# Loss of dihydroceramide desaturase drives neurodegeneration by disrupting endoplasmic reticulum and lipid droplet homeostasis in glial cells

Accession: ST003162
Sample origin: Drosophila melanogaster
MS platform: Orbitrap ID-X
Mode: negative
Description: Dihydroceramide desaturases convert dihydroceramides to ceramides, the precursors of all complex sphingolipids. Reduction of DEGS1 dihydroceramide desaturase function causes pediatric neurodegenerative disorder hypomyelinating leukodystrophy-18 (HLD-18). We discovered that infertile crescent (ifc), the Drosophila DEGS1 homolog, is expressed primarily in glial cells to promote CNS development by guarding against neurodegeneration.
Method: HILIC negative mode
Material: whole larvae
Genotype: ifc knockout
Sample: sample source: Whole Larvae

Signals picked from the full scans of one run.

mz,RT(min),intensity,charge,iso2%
135.045,8.90,4.0e4,-,-
96.960,8.91,4.0e4,-,-
116.072,8.91,2.9e4,-,-
123.902,8.91,1.7e4,-,-
112.986,8.91,1.7e4,-,-
92.025,8.95,1.7e4,-,-
82.030,8.95,1.7e4,-,-
112.052,8.96,4.2e4,-,-
96.960,8.96,3.6e4,-,-
94.981,8.97,1.8e5,-,-
135.045,9.01,4.2e4,-,-
230.530,9.02,6.8e4,-,-
113.036,9.04,2.3e4,1,-
128.035,9.05,1.3e5,-,-
91.022,9.05,1.2e5,-,-
178.051,9.05,1.2e5,1,-
130.087,9.05,8.2e4,-,-
462.067,9.05,6.2e4,-,-
83.025,9.05,5.2e4,-,-
341.108,9.05,5.2e4,1,-
91.030,9.05,5.1e4,-,-
112.052,9.05,4.9e4,-,-
90.010,9.05,4.1e4,-,-
119.025,9.05,4.0e4,-,-
98.025,9.05,4.0e4,-,-
103.040,9.05,3.8e4,-,-
116.072,9.05,3.5e4,-,-
133.014,9.05,3.5e4,-,-
121.041,9.05,2.4e4,-,-
308.154,9.05,2.3e4,1,-
92.025,9.05,2.2e4,-,-
101.024,9.05,2.0e4,-,-
260.033,9.05,2.0e4,-,-
134.047,9.05,2.0e4,-,-
118.051,9.05,1.9e4,-,-
78.959,9.05,1.9e4,-,-
116.025,9.05,1.8e4,-,-
147.030,9.05,1.6e4,-,-
130.041,9.05,1.4e4,-,-
111.020,9.05,1.3e4,-,-
96.960,9.06,3.7e4,-,-
112.986,9.06,1.6e4,-,-
86.975,9.07,2.2e4,-,-
94.981,9.08,2.0e5,-,-
90.010,9.08,3.6e4,-,-
93.001,9.08,2.9e4,-,-
82.030,9.08,2.1e4,-,-
145.098,9.08,2.0e4,1,-
133.014,9.11,4.1e4,-,-
341.108,9.11,1.8e4,-,-
97.041,9.12,3.8e4,-,-
112.052,9.12,3.7e4,-,-
94.981,9.15,1.8e5,-,-
112.052,9.16,3.7e4,-,-
103.040,9.17,2.9e4,-,-
94.981,9.18,1.8e5,-,-
91.022,9.18,9.8e4,-,-
92.025,9.21,1.6e4,1,-
93.001,9.23,2.5e4,-,-
113.036,9.23,2.0e4,-,-
112.986,9.24,1.6e4,-,-
135.945,9.25,2.1e4,-,-
94.981,9.28,1.8e5,-,-
92.025,9.28,1.9e4,-,-
112.052,9.29,3.9e4,-,-
82.030,9.29,1.7e4,-,-
116.025,9.29,1.6e4,-,-
178.051,9.30,9.7e4,-,-
135.045,9.30,3.8e4,-,-
103.040,9.30,3.0e4,-,-
119.025,9.32,3.5e4,-,-
341.108,9.32,2.1e4,-,-
94.981,9.33,1.6e5,-,-
94.981,9.35,1.8e5,-,-
135.045,9.35,4.1e4,-,-
178.051,9.36,9.1e4,-,-
93.001,9.37,2.8e4,-,-
103.040,9.38,3.0e4,-,-
96.960,9.39,3.5e4,-,-
116.929,9.42,1.5e4,-,-
178.051,9.43,9.3e4,1,-
159.031,9.43,1.5e4,-,-
94.981,9.44,1.8e5,-,-
112.052,9.45,3.7e4,-,-
113.036,9.45,2.0e4,-,-
82.030,9.45,1.8e4,-,-
116.929,9.45,1.5e4,-,-
157.052,9.46,1.8e4,-,-
119.025,9.47,3.4e4,-,-
341.108,9.47,2.9e4,-,-
91.022,9.48,1.0e5,-,-
178.051,9.51,9.1e4,-,-
116.035,9.51,1.5e4,-,-
96.960,9.52,4.3e4,-,-
90.010,9.53,3.4e4,-,-
100.986,9.53,1.7e4,-,-
112.052,9.55,4.0e4,-,-
103.040,9.56,3.1e4,-,-
341.108,9.56,1.5e4,-,-
133.014,9.57,3.3e4,-,-
86.975,9.57,1.6e4,-,-
147.030,9.57,1.3e4,-,-
157.052,9.58,1.8e4,-,-
112.986,9.58,1.6e4,-,-
94.981,9.59,1.8e5,-,-
135.045,9.59,3.9e4,-,-
92.025,9.59,1.8e4,-,-
90.010,9.61,3.8e4,-,-
119.025,9.61,3.4e4,-,-
100.986,9.62,1.5e4,-,-
116.035,9.63,1.6e4,-,-
130.041,9.64,1.3e4,-,-
94.981,9.65,1.8e5,-,-
91.022,9.65,9.5e4,-,-
112.052,9.66,3.9e4,-,-
113.036,9.66,2.3e4,-,-
101.024,9.66,1.5e4,-,-
103.040,9.69,3.1e4,-,-
114.056,9.71,7.0e4,-,-
96.960,9.72,3.4e4,-,-
341.108,9.72,2.2e4,-,-
133.014,9.73,4.2e4,-,-
178.051,9.75,9.4e4,-,-
135.045,9.75,4.1e4,-,-
100.986,9.75,1.6e4,-,-
234.924,9.75,1.4e4,-,-
94.981,9.77,1.9e5,-,-
113.036,9.77,2.2e4,-,-
135.045,9.78,3.9e4,-,-
82.030,9.78,1.9e4,1,-
119.025,9.79,3.2e4,-,-
157.052,9.79,2.0e4,-,-
88.041,9.81,8.9e4,-,-
134.047,9.84,1.8e4,-,-
112.986,9.84,1.6e4,-,-
112.052,9.86,3.9e4,-,-
100.986,9.86,1.8e4,-,-
86.975,9.86,1.5e4,-,-
130.041,9.86,1.3e4,-,-
133.014,9.87,4.3e4,-,-
103.040,9.88,3.4e4,-,-
82.030,9.89,1.9e4,-,-
90.010,9.90,3.5e4,-,-
131.083,9.90,2.3e4,-,-
260.033,9.94,9.8e4,-,-
259.023,9.94,4.2e4,-,-
180.067,9.94,4.0e4,1,-
214.049,9.94,2.2e4,-,-
145.062,9.94,2.2e4,-,-
86.975,9.94,2.1e4,-,-
154.062,9.94,1.7e4,-,-
171.006,9.94,1.6e4,-,-
146.046,9.94,1.5e4,-,-
161.045,9.94,1.5e4,-,-
129.019,9.94,1.4e4,-,-
217.016,9.94,1.4e4,-,-
147.030,9.95,6.7e4,-,-
202.079,9.96,1.6e5,-,-
128.035,9.96,1.4e5,-,-
91.022,9.96,1.3e5,-,-
178.051,9.96,1.2e5,-,-
114.056,9.96,1.1e5,-,-
99.020,9.96,8.0e4,-,-
141.021,9.96,6.7e4,-,-
97.041,9.96,6.3e4,-,-
96.970,9.96,5.5e4,-,-
74.025,9.96,5.3e4,-,-
91.030,9.96,5.3e4,-,-
135.045,9.96,4.7e4,-,-
103.040,9.96,4.2e4,-,-
96.960,9.96,3.2e4,-,-
116.072,9.96,3.0e4,-,-
121.041,9.96,2.6e4,-,-
123.902,9.96,2.6e4,-,-
157.052,9.96,2.5e4,-,-
113.036,9.96,2.5e4,-,-
101.024,9.96,2.4e4,-,-
78.959,9.96,2.3e4,-,-
82.030,9.96,2.3e4,1,-
92.025,9.96,2.2e4,-,-
118.051,9.96,2.1e4,-,-
111.009,9.96,2.0e4,-,-
132.020,9.96,1.9e4,1,29
76.970,9.96,1.9e4,-,-
116.025,9.96,1.9e4,-,-
87.009,9.96,1.6e4,-,-
130.041,9.96,1.6e4,1,-
95.025,9.96,1.5e4,-,-
119.025,9.97,4.5e4,-,-
100.986,9.97,2.4e4,-,-
88.041,10.00,9.2e4,1,-
87.009,10.00,1.3e4,-,-
96.960,10.01,2.4e4,-,-
94.981,10.03,1.7e5,-,-
100.986,10.04,1.9e4,-,-
112.052,10.05,3.8e4,-,-
114.020,10.05,1.5e4,-,-
178.051,10.10,9.6e4,-,-
101.024,10.10,1.8e4,1,-
94.981,10.12,1.7e5,-,-
